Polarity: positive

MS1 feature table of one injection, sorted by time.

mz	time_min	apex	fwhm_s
433.241	12.13	1.6e1	6
327.258	12.14	1.8e1	4
371.285	12.15	3.2e1	9
350.324	12.15	2.5e1	8
436.288	12.15	2.5e1	6
145.962	12.15	1.8e1	3
651.235	12.15	1.8e1	3
349.302	12.17	3.7e1	9
111.524	12.18	2.8e1	2
394.360	12.18	2.2e1	4
480.316	12.19	1.9e1	5
128.957	12.19	1.9e1	4
165.993	12.19	1.5e1	6
580.304	12.21	4.4e1	4
499.353	12.21	1.5e1	4
296.145	12.22	1.8e1	6
433.243	12.24	2.9e1	11
394.353	12.24	2.0e1	6
115.968	12.28	2.8e1	14
140.999	12.28	2.5e1	18
158.966	12.29	5.3e1	56
128.955	12.30	2.4e1	13
158.007	12.30	1.7e1	5
335.268	12.32	5.2e1	15
415.224	12.32	2.8e1	7
261.230	12.33	1.8e1	9
113.968	12.35	4.2e1	51
130.966	12.35	1.8e1	4
141.967	12.37	5.1e1	5
223.997	12.40	1.5e1	10
839.513	12.41	1.8e1	4
143.965	12.42	3.0e1	21
140.965	12.43	1.6e1	3
158.010	12.46	1.8e1	4
223.992	12.46	1.9e1	6
110.021	12.47	4.3e1	59
145.960	12.47	1.7e1	6
539.325	12.47	1.4e1	8
140.996	12.49	2.9e1	5
115.967	12.49	2.5e1	4
481.317	12.50	3.4e1	9
289.643	12.52	2.6e1	5
556.451	12.53	1.9e1	7
288.642	12.53	1.6e1	5
149.027	12.54	2.8e1	10
149.024	12.55	2.7e1	5
141.990	12.55	2.3e1	5
141.002	12.56	3.4e1	8
115.969	12.56	2.6e1	20
512.417	12.59	2.9e1	7
335.266	12.60	1.7e1	4
141.965	12.62	3.9e1	6
113.017	12.62	2.5e1	30
517.378	12.63	2.0e1	10
112.522	12.65	2.8e1	6
139.992	12.66	5.5e1	29
143.964	12.66	3.4e1	11
424.370	12.68	1.8e1	6
468.395	12.70	3.7e1	17
128.954	12.70	1.6e1	2
512.419	12.71	2.1e1	5
241.890	12.71	2.0e1	14
424.364	12.71	1.7e1	4
184.989	12.73	3.7e1	8
154.971	12.74	1.6e1	11
184.992	12.74	4.4e1	42
451.369	12.74	1.6e1	5
839.516	12.74	1.5e1	5
545.380	12.77	2.0e1	5
165.992	12.78	2.0e1	12
385.297	12.78	1.9e1	5
489.273	12.79	4.3e1	3
182.973	12.80	3.2e1	4
471.258	12.81	4.0e1	11
141.964	12.82	4.0e1	7
154.977	12.82	2.4e1	4
407.344	12.83	1.9e1	7
158.004	12.84	1.6e1	3
429.322	12.84	4.8e1	5
113.018	12.84	3.1e1	15
335.267	12.84	3.0e1	12
363.318	12.84	2.6e1	7
141.990	12.85	1.7e1	3
509.298	12.87	4.4e1	10
531.279	12.87	2.1e1	7
489.265	12.89	3.0e1	5
565.216	12.90	1.9e1	7
429.326	12.90	2.6e1	4
394.357	12.90	1.7e1	8
338.284	12.91	3.3e1	9
241.890	12.92	2.2e1	4
408.368	12.93	1.7e1	4
115.970	12.94	3.0e1	9
141.991	12.94	2.4e1	12
491.279	12.94	1.9e1	5
338.287	12.96	4.1e1	4
509.291	12.97	4.3e1	8
338.282	12.98	2.8e1	5
660.369	12.98	2.6e1	3
363.318	12.98	2.0e1	5
813.468	12.98	1.8e1	4
466.729	12.99	2.4e1	3
243.890	12.99	1.9e1	5
892.557	12.99	1.8e1	2
145.960	13.00	1.8e1	7
694.477	13.00	1.8e1	4
271.089	13.01	3.3e1	5
141.963	13.01	2.7e1	5
503.278	13.01	2.6e1	3
364.335	13.01	1.7e1	8
463.719	13.02	1.9e1	5
101.076	13.02	1.6e1	8
115.966	13.03	2.6e1	4
385.307	13.04	2.1e1	6
588.370	13.05	5.4e1	7
158.968	13.05	3.4e1	15
929.447	13.05	1.8e1	7
693.471	13.06	4.8e1	11
464.223	13.06	4.6e1	6
271.092	13.06	2.8e1	3
115.970	13.06	2.6e1	4
926.453	13.06	2.4e1	10
385.301	13.06	2.3e1	4
140.999	13.06	3.7e1	16
622.379	13.06	3.2e1	7
926.436	13.06	2.7e1	7
112.520	13.06	2.7e1	32
464.732	13.06	2.1e1	3
901.492	13.07	2.8e1	6
100.013	13.07	2.0e1	3
975.462	13.07	1.4e1	8
466.723	13.08	4.1e1	8
182.966	13.08	2.8e1	5
271.199	13.08	2.7e1	7
154.976	13.08	2.3e1	5
590.436	13.08	1.5e1	3
595.302	13.11	4.5e1	9
433.246	13.11	1.6e1	3
902.502	13.11	1.5e1	4
145.959	13.12	1.8e1	4
545.398	13.12	3.4e1	4
897.513	13.13	2.3e1	5
467.231	13.13	2.0e1	4
927.454	13.14	2.0e1	6
590.432	13.15	1.8e1	4
465.726	13.16	5.3e1	3
856.527	13.16	1.9e1	3
353.272	13.17	3.8e1	7
165.991	13.21	2.2e1	14
142.995	13.21	1.9e1	11
223.995	13.22	2.8e1	14
243.892	13.23	2.9e1	16
158.970	13.23	3.1e1	5
417.249	13.24	3.3e1	8
545.397	13.25	2.8e1	8
137.968	13.26	1.7e1	16
435.262	13.27	2.4e1	6
839.510	13.28	2.7e1	38
263.246	13.28	1.6e1	4
182.970	13.29	4.2e1	5
141.003	13.29	3.1e1	7
113.970	13.31	3.1e1	3
241.895	13.31	2.0e1	4
144.985	13.31	1.9e1	3
182.967	13.32	3.7e1	13
546.392	13.32	1.9e1	5
143.964	13.34	4.3e1	22
113.967	13.34	2.2e1	6
335.270	13.34	1.9e1	6
184.992	13.35	5.0e1	18
417.250	13.35	3.1e1	9
142.994	13.35	1.6e1	5
354.279	13.36	3.3e1	5
186.981	13.36	3.0e1	8
145.959	13.36	2.0e1	6
545.390	13.37	2.9e1	13
141.001	13.38	3.7e1	22
261.226	13.39	2.9e1	5
158.970	13.39	2.8e1	11
290.616	13.43	2.0e1	3
435.258	13.43	1.8e1	5
141.964	13.44	3.8e1	9
505.265	13.45	4.6e1	4
243.896	13.45	1.9e1	3
313.274	13.45	1.5e1	7
302.988	13.46	4.1e1	5
113.971	13.46	2.3e1	7
615.420	13.46	1.5e1	3
338.287	13.47	2.6e1	15
531.274	13.47	2.4e1	5
991.563	13.48	1.7e1	6
336.331	13.49	1.6e1	5
128.955	13.49	1.5e1	22
483.278	13.50	5.8e1	16
536.199	13.50	1.9e1	7
142.995	13.50	1.5e1	7
448.267	13.51	3.2e1	9
417.246	13.51	2.3e1	8
991.563	13.51	1.7e1	6
290.618	13.52	2.8e1	12
